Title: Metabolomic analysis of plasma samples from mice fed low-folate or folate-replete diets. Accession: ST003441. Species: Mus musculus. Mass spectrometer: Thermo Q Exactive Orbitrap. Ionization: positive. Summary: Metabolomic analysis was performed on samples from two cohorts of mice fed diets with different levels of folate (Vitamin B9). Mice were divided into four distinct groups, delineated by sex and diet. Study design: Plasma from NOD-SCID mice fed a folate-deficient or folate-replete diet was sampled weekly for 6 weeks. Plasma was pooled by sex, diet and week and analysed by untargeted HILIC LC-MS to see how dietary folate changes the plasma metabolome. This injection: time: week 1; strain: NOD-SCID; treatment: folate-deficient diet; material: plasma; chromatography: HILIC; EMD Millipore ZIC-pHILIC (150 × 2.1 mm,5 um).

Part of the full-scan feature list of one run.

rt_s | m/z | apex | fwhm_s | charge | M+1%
1083 | 656.829 | 1.5e5 | 15 | - | -
1085 | 252.025 | 6.5e5 | 27 | - | -
1085 | 170.096 | 4.0e5 | 384 | - | -
1085 | 140.972 | 1.7e5 | 16 | - | -
1086 | 296.051 | 4.4e5 | 28 | - | -
1086 | 121.966 | 1.8e5 | 119 | - | -
1086 | 186.944 | 1.7e5 | 12 | - | -
1086 | 100.076 | 1.2e5 | 116 | - | -
1087 | 89.060 | 9.3e5 | 269 | - | -
1087 | 123.055 | 1.5e5 | 118 | - | -
1087 | 250.178 | 1.2e5 | 11 | - | -
1087 | 317.997 | 1.2e5 | 10 | - | -
1088 | 166.975 | 1.0e6 | 30 | - | -
1088 | 256.059 | 2.8e5 | 20 | - | -
1089 | 166.098 | 1.9e5 | 118 | - | -
1089 | 172.153 | 8.8e4 | 114 | - | -
1092 | 84.911 | 2.1e5 | 8 | - | -
1092 | 492.873 | 1.1e5 | 8 | - | -
1093 | 364.900 | 7.2e5 | 13 | - | -
1093 | 192.965 | 6.6e5 | 13 | - | -
1093 | 430.872 | 5.1e5 | 13 | - | -
1093 | 152.972 | 4.4e5 | 14 | - | -
1093 | 576.829 | 1.3e5 | 14 | - | -
1093 | 598.836 | 7.5e4 | 6 | - | -
1094 | 470.865 | 4.2e5 | 11 | - | -
1094 | 536.837 | 3.5e5 | 11 | - | -
1094 | 218.944 | 2.5e5 | 11 | - | -
1094 | 408.890 | 1.4e5 | 12 | - | -
1094 | 748.764 | 9.1e4 | 5 | - | -
1094 | 272.033 | 7.8e4 | 11 | - | -
1095 | 228.007 | 4.8e5 | 12 | - | -
1095 | 642.800 | 2.1e5 | 11 | - | -
1095 | 111.979 | 1.7e5 | 14 | - | -
1095 | 257.936 | 1.5e5 | 15 | - | -
1095 | 182.949 | 1.3e5 | 11 | - | -
1095 | 520.863 | 1.1e5 | 6 | - | -
1095 | 620.818 | 1.0e5 | 8 | - | -
1095 | 189.113 | 9.3e4 | 111 | - | -
1095 | 236.954 | 8.6e4 | 7 | - | -
1095 | 302.926 | 7.6e4 | 5 | - | -
1096 | 165.114 | 1.2e5 | 115 | - | -
1096 | 440.838 | 9.0e4 | 10 | - | -
1098 | 356.856 | 5.9e5 | 16 | - | -
1098 | 308.934 | 2.1e5 | 8 | - | -
1098 | 348.927 | 2.0e5 | 11 | - | -
1098 | 502.813 | 1.8e5 | 12 | - | -
1098 | 414.898 | 1.7e5 | 10 | - | -
1098 | 568.784 | 1.6e5 | 12 | - | -
1098 | 334.874 | 1.3e5 | 7 | - | -
1098 | 454.891 | 1.2e5 | 6 | - | -
1098 | 418.856 | 9.9e4 | 7 | - | -
1098 | 252.890 | 9.1e4 | 8 | - | -
1098 | 268.902 | 9.1e4 | 14 | - | -
1099 | 78.956 | 1.1e6 | 6 | - | -
1099 | 396.848 | 4.3e5 | 13 | - | -
1099 | 242.963 | 3.2e5 | 11 | - | -
1099 | 462.820 | 2.5e5 | 15 | - | -
1099 | 138.919 | 1.6e5 | 29 | - | -
1099 | 163.133 | 1.1e5 | 115 | - | -
1099 | 760.581 | 9.5e4 | 19 | - | -
1099 | 608.776 | 8.1e4 | 6 | - | -
1100 | 94.930 | 9.3e5 | 5 | - | -
1100 | 184.920 | 6.3e5 | 19 | - | -
1100 | 674.748 | 9.8e4 | 7 | - | -
1100 | 273.909 | 7.2e4 | 20 | - | -
1101 | 478.794 | 2.1e5 | 35 | - | -
1101 | 97.006 | 1.5e5 | 14 | - | -
1101 | 518.787 | 1.2e5 | 34 | - | -
1101 | 350.848 | 8.5e4 | 10 | - | -
1101 | 276.909 | 7.9e4 | 13 | - | -
1102 | 127.953 | 1.7e5 | 16 | - | -
1102 | 584.758 | 1.4e5 | 10 | - | -
1102 | 89.069 | 9.4e4 | 18 | - | -
1103 | 266.866 | 8.1e5 | 16 | - | -
1103 | 412.822 | 2.8e5 | 34 | - | -
1103 | 428.796 | 2.3e5 | 30 | - | -
1103 | 268.864 | 1.3e5 | 16 | - | -
1103 | 534.761 | 1.1e5 | 29 | - | -
1105 | 372.830 | 4.3e5 | 34 | - | -
1105 | 224.913 | 2.9e5 | 20 | - | -
1105 | 292.882 | 1.4e5 | 25 | - | -
1105 | 80.954 | 1.3e5 | 17 | - | -
1105 | 374.827 | 1.0e5 | 27 | - | -
1105 | 600.732 | 9.2e4 | 28 | - | -
1105 | 332.162 | 9.1e4 | 36 | - | -
1105 | 186.918 | 7.8e4 | 13 | - | -
1106 | 200.894 | 5.6e5 | 16 | - | -
1106 | 510.742 | 1.8e5 | 23 | - | -
1106 | 229.120 | 1.6e5 | 18 | - | -
1106 | 130.952 | 1.5e5 | 14 | - | -
1106 | 240.887 | 1.4e5 | 14 | - | -
1106 | 141.110 | 1.2e5 | 20 | - | -
1106 | 173.058 | 8.4e4 | 22 | - | -
1106 | 259.130 | 7.5e4 | 25 | - | -
1107 | 282.839 | 9.3e5 | 18 | - | -
1107 | 306.858 | 8.0e5 | 31 | - | -
1107 | 216.868 | 3.5e5 | 13 | - | -
1107 | 143.927 | 2.4e5 | 12 | - | -
1107 | 284.837 | 2.1e5 | 17 | - | -
1107 | 218.103 | 2.0e5 | 33 | - | -
